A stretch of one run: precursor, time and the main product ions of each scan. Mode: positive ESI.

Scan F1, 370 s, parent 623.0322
> 331.9431 [9]
> 351.9505 [6]
> 393.9641 [16]
> 413.9706 [12]
> 415.9650 [11]
> 455.9823 [19]
> 457.9755 [4]
> 475.9898 [17]
> 477.9856 [28]
> 540.0029 [81]
> 541.0054 [8]
> 558.0168 [25]
> 623.0313 [100]

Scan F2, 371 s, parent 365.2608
> 123.0194 [41]
> 124.0224 [6]
> 137.0373 [8]
> 147.0243 [7]
> 149.0386 [22]
> 150.0446 [8]
> 151.0164 [7]
> 161.0397 [34]
> 162.0364 [4]
> 163.0235 [5]
> 163.0540 [16]
> 165.0351 [15]
> 175.0569 [11]
> 177.0729 [6]
> 179.0503 [11]
> 347.2492 [100]
> 348.2557 [17]
> 365.2624 [12]

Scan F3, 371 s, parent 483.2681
> 133.9982 [2]
> 139.0168 [2]
> 149.1155 [3]
> 396.2202 [8]
> 397.2268 [37]
> 398.2311 [5]
> 434.2347 [3]
> 481.2551 [12]
> 483.2685 [100]

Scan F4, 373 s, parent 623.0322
> 289.9323 [5]
> 291.9271 [4]
> 331.9437 [7]
> 351.9514 [7]
> 393.9642 [20]
> 413.9716 [9]
> 415.9664 [10]
> 455.9839 [17]
> 457.9796 [5]
> 475.9913 [17]
> 477.9857 [30]
> 540.0034 [81]
> 541.0096 [10]
> 558.0146 [23]
> 623.0322 [100]

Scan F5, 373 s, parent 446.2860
> 64.9485 [5]
> 95.0629 [6]
> 121.0755 [6]
> 124.0168 [4]
> 150.0321 [8]
> 153.0210 [24]
> 154.0249 [5]
> 155.0083 [4]
> 162.0361 [7]
> 164.0163 [5]
> 165.0336 [5]
> 178.0304 [100]
> 179.0496 [9]
> 180.0474 [32]
> 181.0530 [4]
> 192.0478 [4]
> 195.0571 [5]
> 196.0403 [4]
> 204.0840 [5]
> 224.0402 [91]
> 225.0427 [14]
> 302.1628 [4]
> 373.2512 [22]
> 398.2651 [4]
> 400.2769 [18]
> 401.2818 [6]
> 443.3441 [4]
> 444.3311 [5]

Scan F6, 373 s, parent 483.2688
> 109.0769 [5]
> 135.0906 [6]
> 145.0754 [4]
> 147.0189 [4]
> 155.0089 [5]
> 179.0461 [4]
> 385.2638 [7]
> 396.2129 [7]
> 397.2284 [100]
> 398.2304 [22]
> 439.2361 [4]
> 451.2861 [5]
> 481.2517 [34]
> 481.3183 [5]
> 483.2675 [98]

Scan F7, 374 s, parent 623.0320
> 269.9223 [4]
> 287.9350 [4]
> 289.9309 [6]
> 290.9174 [4]
> 311.9363 [4]
> 331.9447 [9]
> 333.9387 [4]
> 351.9521 [8]
> 353.9491 [5]
> 373.9554 [5]
> 393.9648 [24]
> 395.9625 [5]
> 413.9702 [14]
> 415.9673 [11]
> 455.9817 [16]
> 457.9799 [6]
> 475.9899 [21]
> 477.9855 [42]
> 478.9850 [5]
> 540.0043 [89]
> 541.0048 [10]
> 558.0157 [28]
> 623.0320 [100]

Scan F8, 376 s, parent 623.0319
> 289.9313 [4]
> 331.9448 [7]
> 351.9514 [7]
> 393.9630 [15]
> 413.9717 [8]
> 415.9656 [9]
> 455.9845 [15]
> 457.9789 [5]
> 475.9880 [17]
> 477.9856 [29]
> 540.0043 [81]
> 541.0038 [9]
> 558.0132 [22]
> 623.0314 [100]

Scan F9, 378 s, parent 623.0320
> 289.9320 [4]
> 329.9484 [4]
> 331.9453 [8]
> 351.9507 [6]
> 353.9515 [4]
> 373.9597 [4]
> 393.9649 [16]
> 413.9689 [11]
> 415.9669 [11]
> 455.9823 [18]
> 457.9781 [4]
> 475.9890 [17]
> 477.9849 [31]
> 540.0035 [82]
> 541.0071 [9]
> 558.0142 [27]
> 623.0330 [100]

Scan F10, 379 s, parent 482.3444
> 139.0148 [6]
> 395.2131 [7]
> 397.2290 [100]
> 398.2320 [24]
> 399.2351 [4]
> 439.2342 [4]
> 451.2386 [8]

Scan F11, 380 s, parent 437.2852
> 81.0407 [7]
> 95.0576 [7]
> 97.0755 [6]
> 111.0196 [8]
> 111.0877 [5]
> 117.0440 [5]
> 121.0032 [5]
> 135.0939 [7]
> 139.0167 [100]
> 140.0184 [6]
> 150.9827 [8]
> 152.9957 [6]
> 155.0107 [6]
> 163.0513 [8]
> 164.0540 [8]
> 166.0314 [7]
> 166.9774 [6]
> 167.0515 [6]
> 181.0301 [14]
> 183.0074 [5]
> 185.0253 [9]
> 193.1029 [5]
> 210.0232 [6]
> 305.2357 [12]
> 335.2444 [6]
> 353.2613 [7]
> 377.2578 [13]
> 395.2727 [5]

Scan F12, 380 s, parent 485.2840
> 86.0688 [1]
> 139.0178 [1]
> 152.0154 [1]
> 153.0224 [2]
> 154.0262 [2]
> 164.0126 [1]
> 178.0305 [2]
> 179.0510 [1]
> 181.0491 [1]
> 219.1270 [1]
> 220.0814 [5]
> 221.0823 [1]
> 222.0989 [1]
> 248.0730 [1]
> 266.0889 [5]
> 283.2501 [1]
> 371.2355 [4]
> 372.2420 [1]
> 397.2258 [2]
> 398.2304 [11]
> 399.2411 [5]
> 440.3117 [5]
> 441.3167 [2]
> 442.3214 [1]
> 444.2671 [1]
> 483.2687 [5]
> 483.3744 [2]
> 485.2835 [100]

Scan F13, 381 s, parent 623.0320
> 289.9336 [5]
> 331.9453 [8]
> 351.9534 [5]
> 353.9466 [4]
> 391.9656 [4]
> 393.9644 [15]
> 413.9705 [10]
> 415.9649 [10]
> 455.9830 [15]
> 457.9755 [5]
> 475.9896 [17]
> 477.9850 [36]
> 478.9799 [4]
> 540.0051 [83]
> 541.0067 [8]
> 558.0145 [27]
> 623.0306 [100]

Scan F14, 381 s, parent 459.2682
> 123.0180 [12]
> 123.0905 [9]
> 133.0390 [6]
> 139.0169 [37]
> 147.0590 [9]
> 151.0187 [6]
> 155.0128 [77]
> 161.0391 [6]
> 163.0554 [11]
> 165.0333 [44]
> 175.0556 [17]
> 179.0517 [100]
> 189.0708 [11]
> 197.0244 [7]
> 220.0446 [11]
> 333.2699 [10]
> 343.2563 [12]
> 359.2490 [6]
> 361.2658 [64]
> 374.2372 [5]
> 377.2587 [7]
> 379.2855 [9]
> 403.2743 [8]
> 417.2593 [8]
> 457.2354 [9]
> 457.3589 [6]
> 457.4405 [8]
> 459.2683 [52]

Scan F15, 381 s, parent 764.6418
> 144.0775 [4]
> 166.0421 [1]
> 181.0650 [2]
> 184.0538 [4]
> 184.9603 [2]
> 236.1338 [8]
> 237.1341 [2]
> 411.2388 [1]
> 480.3657 [4]
> 484.3969 [4]
> 485.2813 [8]
> 486.2864 [5]
> 497.2843 [1]
> 498.3737 [9]
> 499.3849 [2]
> 500.3876 [2]
> 502.4059 [30]
> 502.4624 [1]
> 503.4148 [9]
> 504.4114 [2]
> 512.9175 [2]
> 575.5017 [3]
> 576.5092 [7]
> 577.5012 [3]
> 761.4531 [1]
> 764.6424 [100]

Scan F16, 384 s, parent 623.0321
> 269.9254 [5]
> 290.9140 [4]
> 329.9498 [5]
> 331.9443 [9]
> 351.9523 [8]
> 353.9482 [5]
> 373.9574 [4]
> 393.9624 [20]
> 395.9624 [6]
> 413.9700 [18]
> 415.9671 [12]
> 416.9533 [4]
> 455.9841 [13]
> 457.9772 [6]
> 475.9882 [19]
> 477.9858 [38]
> 540.0040 [100]
> 541.0042 [9]
> 558.0154 [31]
> 623.0320 [100]

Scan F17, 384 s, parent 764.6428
> 144.0780 [3]
> 163.9878 [3]
> 176.0477 [2]
> 184.0556 [7]
> 185.0616 [1]
> 236.1351 [12]
> 313.2692 [2]
> 381.2889 [2]
> 480.3604 [3]
> 481.3641 [1]
> 484.3965 [5]
> 498.3765 [10]
> 499.3768 [4]
> 500.4004 [1]
> 502.4080 [34]
> 503.4115 [7]
> 504.4163 [3]
> 575.5005 [2]
> 576.5092 [9]
> 577.5132 [5]
> 578.5204 [1]
> 621.4819 [2]
> 761.6068 [4]
> 762.5219 [1]
> 762.6119 [2]
> 764.6440 [100]

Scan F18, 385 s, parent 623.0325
> 289.9318 [5]
> 290.9166 [5]
> 331.9437 [9]
> 333.9415 [4]
> 351.9529 [8]
> 353.9478 [5]
> 393.9633 [21]
> 413.9702 [14]
> 415.9673 [11]
> 455.9832 [18]
> 457.9785 [6]
> 475.9885 [19]
> 477.9872 [32]
> 478.9895 [5]
> 540.0047 [89]
> 541.0052 [8]
> 558.0136 [30]
> 623.0312 [100]

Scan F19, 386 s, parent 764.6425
> 120.9441 [1]
> 144.0842 [1]
> 163.9872 [2]
> 184.0551 [6]
> 236.1358 [9]
> 237.1344 [3]
> 337.2772 [1]
> 437.1913 [1]
> 480.3625 [3]
> 481.3692 [1]
> 484.4001 [6]
> 485.3898 [1]
> 485.4218 [2]
> 498.3774 [10]
> 499.3790 [4]
> 502.4069 [25]
> 503.4118 [12]
> 504.4169 [2]
> 575.5024 [3]
> 576.5078 [13]
> 577.5145 [4]
> 578.5247 [2]
> 600.4984 [1]
> 621.4857 [1]
> 761.5002 [1]
> 761.6208 [2]
> 764.6425 [100]

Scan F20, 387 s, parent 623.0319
> 289.9306 [4]
> 331.9436 [11]
> 333.9410 [5]
> 351.9505 [7]
> 353.9507 [4]
> 373.9558 [4]
> 393.9639 [20]
> 413.9693 [12]
> 415.9675 [13]
> 455.9833 [14]
> 457.9750 [6]
> 475.9894 [15]
> 477.9851 [35]
> 540.0046 [90]
> 541.0063 [9]
> 558.0148 [29]
> 623.0322 [100]

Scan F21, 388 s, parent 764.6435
> 144.0802 [1]
> 184.0544 [3]
> 236.1353 [11]
> 237.1393 [2]
> 459.2143 [1]
> 477.1991 [1]
> 480.3684 [5]
> 484.3962 [5]
> 485.3880 [2]
> 497.3208 [2]
> 498.3762 [9]
> 499.3784 [6]
> 500.3868 [1]
> 502.4090 [30]
> 503.4108 [6]
> 546.4307 [2]
> 575.5005 [2]
> 576.5064 [12]
> 577.5125 [5]
> 578.5242 [1]
> 598.3407 [2]
> 674.5385 [2]
> 761.4977 [2]
> 761.5997 [2]
> 762.5037 [2]
> 762.6173 [3]
> 764.6439 [100]

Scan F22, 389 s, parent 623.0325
> 331.9458 [8]
> 333.9383 [4]
> 351.9504 [6]
> 373.9579 [4]
> 393.9626 [21]
> 413.9704 [10]
> 415.9653 [11]
> 416.9493 [4]
> 455.9818 [18]
> 457.9758 [5]
> 475.9892 [20]
> 477.9853 [34]
> 540.0038 [85]
> 541.0078 [10]
> 558.0135 [29]
> 623.0311 [100]

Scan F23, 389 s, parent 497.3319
> 123.0190 [9]
> 130.0253 [6]
> 137.0336 [5]
> 149.1095 [6]
> 184.9599 [7]
> 261.0699 [69]
> 261.1190 [6]
> 262.0774 [21]
> 332.1657 [8]
> 373.2302 [15]
> 425.2318 [5]
> 482.3054 [48]
> 483.3080 [19]
> 484.3142 [7]
> 497.3322 [100]

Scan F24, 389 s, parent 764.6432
> 125.1073 [1]
> 144.0786 [2]
> 162.0938 [2]
> 184.0525 [3]
> 236.1338 [9]
> 237.1375 [2]
> 239.2197 [2]
> 480.3653 [3]
> 481.3532 [2]
> 484.4005 [6]
> 485.3996 [1]
> 498.3773 [11]
> 499.3914 [3]
> 500.3748 [2]
> 502.4073 [30]
> 503.4140 [8]
> 575.4954 [4]
> 576.5067 [12]
> 577.5219 [4]
> 578.5143 [3]
> 604.5339 [2]
> 621.4919 [2]
> 641.5129 [2]
> 761.4366 [2]
> 761.4868 [2]
> 761.5935 [2]
> 762.4938 [2]
> 764.6409 [100]

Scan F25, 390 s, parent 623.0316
> 289.9319 [8]
> 290.9156 [4]
> 329.9501 [4]
> 331.9465 [9]
> 351.9511 [7]
> 353.9467 [5]
> 373.9572 [4]
> 393.9633 [18]
> 413.9699 [9]
> 415.9693 [12]
> 455.9817 [18]
> 457.9776 [6]
> 475.9898 [20]
> 477.9854 [30]
> 540.0040 [86]
> 541.0085 [10]
> 558.0152 [36]
> 623.0314 [100]

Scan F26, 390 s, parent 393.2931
> 123.0197 [43]
> 137.0392 [5]
> 149.0388 [31]
> 151.0173 [8]
> 161.0397 [26]
> 162.0400 [3]
> 163.0548 [22]
> 165.0340 [8]
> 166.0370 [3]
> 167.0137 [4]
> 175.0566 [19]
> 179.0536 [3]
> 183.0969 [3]
> 189.0725 [4]
> 211.1329 [4]
> 251.1669 [3]
> 347.2877 [5]
> 357.2696 [8]
> 375.2809 [100]
> 376.2840 [24]
> 377.2986 [3]
> 393.2935 [13]

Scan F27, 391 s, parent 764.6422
> 144.0770 [2]
> 147.0962 [2]
> 163.9882 [2]
> 184.0541 [7]
> 185.0520 [2]
> 236.1351 [9]
> 313.2669 [2]
> 325.1512 [1]
> 437.2019 [2]
> 469.2849 [1]
> 480.3615 [5]
> 484.3936 [2]
> 485.3932 [3]
> 498.3755 [16]
> 499.3744 [2]
> 502.4062 [31]
> 503.4080 [7]
> 504.4160 [2]
> 575.4932 [2]
> 575.5246 [2]
> 576.5058 [12]
> 577.5118 [4]
> 578.5143 [1]
> 719.4842 [1]
> 761.6059 [2]
> 762.5079 [2]
> 764.6431 [100]

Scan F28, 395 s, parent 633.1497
> 223.0457 [2]
> 224.0482 [2]
> 284.9977 [2]
> 299.0490 [2]
> 355.0612 [4]
> 356.0608 [2]
> 357.0629 [5]
> 358.0542 [2]
> 631.4932 [1]
> 633.1492 [100]

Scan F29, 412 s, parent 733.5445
> 119.0616 [5]
> 146.8909 [5]
> 161.9906 [6]
> 184.0565 [5]
> 184.8775 [6]
> 217.0032 [5]
> 226.9348 [4]
> 465.2206 [4]
> 474.3761 [16]
> 482.3957 [5]
> 575.4974 [11]
> 576.5044 [9]
> 730.4615 [8]
> 731.5107 [6]
> 733.5442 [100]

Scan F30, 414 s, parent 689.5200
> 162.9779 [6]
> 184.8701 [6]
> 319.2077 [6]
> 355.0630 [8]
> 375.2217 [7]
> 383.1970 [5]
> 466.9610 [5]
> 549.4736 [5]
> 575.4993 [9]
> 686.4426 [5]
> 687.4456 [8]
> 689.5206 [100]

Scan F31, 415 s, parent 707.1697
> 162.0282 [2]
> 176.0473 [4]
> 219.0832 [2]
> 223.0464 [2]
> 227.0239 [1]
> 299.0523 [2]
> 337.1435 [1]
> 355.0723 [3]
> 357.0570 [2]
> 365.0861 [2]
> 373.0937 [2]
> 481.2714 [2]
> 551.3287 [2]
> 613.4874 [2]
> 705.5081 [5]
> 707.1706 [100]

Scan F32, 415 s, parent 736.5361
> 120.9431 [31]
> 147.0963 [8]
> 163.9887 [22]
> 184.8735 [12]
> 236.1305 [32]
> 305.2371 [9]
> 337.2665 [9]
> 439.2078 [9]
> 461.2115 [24]
> 474.3753 [100]
> 475.3788 [31]
> 482.3798 [12]
> 498.3838 [10]
> 500.3915 [41]
> 575.4989 [36]
> 597.4911 [14]
> 598.4935 [11]
> 599.5074 [21]
> 600.5191 [12]
> 619.4628 [23]
> 691.4487 [10]
> 695.4683 [12]
> 733.3771 [9]
> 733.5521 [68]
> 734.5458 [26]
> 736.5408 [98]

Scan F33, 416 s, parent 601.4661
> 95.0553 [6]
> 207.1556 [7]
> 251.1115 [5]
> 370.2357 [6]
> 598.3871 [5]
> 599.4509 [6]
> 599.5150 [10]
> 601.4623 [100]

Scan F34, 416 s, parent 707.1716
> 86.0708 [1]
> 109.0765 [2]
> 162.0297 [2]
> 223.0465 [1]
> 247.1485 [2]
> 284.8051 [1]
> 357.0611 [3]
> 359.0116 [1]
> 361.0090 [1]
> 365.9566 [1]
> 446.1110 [1]
> 539.3171 [1]
> 589.5357 [1]
> 705.4514 [2]
> 705.4957 [1]
> 707.1691 [100]

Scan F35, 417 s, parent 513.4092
> 109.0756 [5]
> 123.0321 [6]
> 176.0099 [8]
> 176.0430 [6]
> 189.0015 [5]
> 190.8877 [5]
> 223.0838 [5]
> 245.1378 [5]
> 256.2493 [13]
> 257.2516 [8]
> 283.2502 [7]
> 511.2495 [7]
> 513.4080 [100]

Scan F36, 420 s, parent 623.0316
> 125.9670 [4]
> 269.9230 [5]
> 289.9309 [7]
> 290.9171 [5]
> 329.9509 [4]
> 331.9456 [8]
> 333.9431 [4]
> 351.9532 [7]
> 353.9464 [7]
> 373.9549 [4]
> 393.9647 [16]
> 413.9697 [10]
> 415.9655 [11]
> 455.9828 [19]
> 457.9836 [6]
> 475.9905 [21]
> 477.9861 [34]
> 540.0043 [88]
> 541.0070 [9]
> 558.0162 [30]
> 623.0322 [100]

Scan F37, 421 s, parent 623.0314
> 269.9238 [5]
> 287.9352 [5]
> 289.9320 [6]
> 291.9260 [5]
> 331.9451 [11]
> 351.9524 [10]
> 352.9392 [4]
> 353.9539 [4]
> 371.9630 [4]
> 391.9685 [5]
> 393.9646 [22]
> 395.9587 [5]
> 411.9728 [4]
> 413.9724 [17]
> 415.9654 [15]
> 455.9807 [19]
> 457.9806 [7]
> 475.9897 [19]
> 477.9845 [39]
> 478.9831 [6]
> 540.0043 [100]
> 541.0054 [11]
> 558.0157 [31]
> 623.0317 [91]

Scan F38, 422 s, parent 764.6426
> 184.0529 [4]
> 236.1331 [7]
> 365.1968 [2]
> 446.7025 [3]
> 480.3727 [6]
> 484.4088 [4]
> 498.3716 [10]
> 499.3811 [4]
> 502.4091 [24]
> 503.4133 [9]
> 575.4933 [4]
> 576.5079 [7]
> 577.5211 [6]
> 721.5269 [2]
> 761.4846 [4]
> 761.5358 [4]
> 762.4998 [4]
> 764.6419 [100]

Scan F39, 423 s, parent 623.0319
> 289.9308 [7]
> 329.9485 [4]
> 331.9426 [9]
> 351.9512 [5]
> 352.9361 [5]
> 391.9682 [4]
> 393.9642 [19]
> 413.9704 [11]
> 415.9653 [15]
> 455.9857 [15]
> 457.9793 [7]
> 475.9903 [20]
> 477.9863 [35]
> 540.0044 [88]
> 541.0073 [8]
> 558.0145 [29]
> 623.0312 [100]

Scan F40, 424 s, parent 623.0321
> 269.9265 [6]
> 289.9312 [5]
> 331.9437 [10]
> 332.9343 [4]
> 333.9420 [4]
> 351.9516 [6]
> 393.9645 [22]
> 413.9705 [7]
> 415.9662 [12]
> 455.9826 [13]
> 475.9914 [19]
> 477.9865 [35]
> 540.0044 [86]
> 541.0092 [10]
> 558.0129 [32]
> 623.0319 [100]

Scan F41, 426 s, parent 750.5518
> 496.3207 [1]
> 750.5521 [100]

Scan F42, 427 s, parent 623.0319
> 331.9422 [6]
> 351.9508 [6]
> 393.9633 [13]
> 413.9713 [7]
> 415.9644 [12]
> 455.9830 [12]
> 457.9763 [5]
> 475.9880 [16]
> 477.9859 [29]
> 540.0044 [82]
> 541.0059 [8]
> 558.0143 [21]
> 623.0316 [100]

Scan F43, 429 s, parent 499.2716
> 86.0655 [5]
> 162.0295 [8]
> 176.0436 [14]
> 497.3797 [14]
> 499.2723 [100]

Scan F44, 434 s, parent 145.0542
> 62.9010 [9]
> 101.0140 [5]
> 121.9426 [15]
> 128.0250 [100]
> 129.0249 [18]
> 131.9372 [5]
> 145.0537 [30]

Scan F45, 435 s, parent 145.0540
> 62.8995 [13]
> 64.8973 [6]
> 100.0875 [7]
> 101.0109 [11]
> 121.9430 [16]
> 128.0261 [100]
> 129.0220 [10]
> 130.0189 [5]
> 145.0537 [19]

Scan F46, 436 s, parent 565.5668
> 122.0740 [4]
> 176.0470 [3]
> 281.2830 [11]
> 282.2677 [100]
> 283.2686 [21]
> 284.2737 [3]
> 299.2900 [20]
> 300.2975 [4]
> 309.3167 [20]
> 310.3006 [78]
> 311.3031 [14]
> 327.3295 [20]
> 328.3336 [6]
> 563.3585 [4]
> 565.5658 [5]

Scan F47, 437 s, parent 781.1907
> 81.0420 [2]
> 104.0462 [2]
> 123.0166 [2]
> 135.0948 [2]
> 176.0525 [2]
> 184.0538 [32]
> 206.0008 [2]
> 207.9814 [3]
> 223.0490 [2]
> 225.0417 [2]
> 353.2563 [2]
> 355.0582 [3]
> 360.0049 [2]
> 587.5371 [2]
> 777.5585 [3]
> 778.5906 [2]
> 778.6714 [2]
> 779.4505 [2]
> 779.5809 [2]
> 781.1877 [100]

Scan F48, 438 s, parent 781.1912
> 86.0694 [2]
> 122.0704 [2]
> 184.0546 [30]
> 207.9827 [2]
> 218.0556 [2]
> 251.0728 [1]
> 275.1129 [2]
> 281.0368 [2]
> 299.0514 [2]
> 344.0071 [2]
> 355.0626 [4]
> 356.0680 [2]
> 357.0639 [3]
> 361.0241 [2]
> 373.0917 [2]
> 439.2220 [1]
> 599.5054 [3]
> 777.5779 [3]
> 778.5220 [2]
> 778.5930 [3]
> 778.6711 [2]
> 781.1933 [100]

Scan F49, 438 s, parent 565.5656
> 281.2839 [18]
> 282.2678 [100]
> 283.2711 [19]
> 299.2933 [19]
> 300.2980 [5]
> 309.3145 [15]
> 310.3002 [92]
> 311.3041 [17]
> 312.3075 [3]
> 327.3271 [19]
> 328.3316 [8]
> 565.5640 [6]

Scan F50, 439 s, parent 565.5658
> 281.2825 [16]
> 282.2666 [100]
> 283.2721 [22]
> 299.2965 [35]
> 300.2975 [8]
> 309.3160 [19]
> 310.3010 [100]
> 311.3055 [21]
> 312.3107 [3]
> 327.3270 [23]
> 328.3347 [6]
> 562.3959 [3]
> 565.5671 [11]

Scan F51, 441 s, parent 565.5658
> 281.2828 [15]
> 282.2668 [100]
> 283.2705 [23]
> 299.2948 [26]
> 300.2992 [5]
> 309.3156 [18]
> 310.2997 [84]
> 311.3019 [20]
> 327.3279 [19]
> 328.3289 [7]
> 565.5637 [8]

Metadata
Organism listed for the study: Several mushrooms species
Mass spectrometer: impact HD
Study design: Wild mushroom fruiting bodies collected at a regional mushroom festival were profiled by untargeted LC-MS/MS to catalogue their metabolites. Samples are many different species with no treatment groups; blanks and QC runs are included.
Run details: setting: wild collected, mushroom festival, rural; extract: methanol; material: mushroom fruiting body tissue
Data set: Mount Pisgah Mushrooms 2019 Samples
Repository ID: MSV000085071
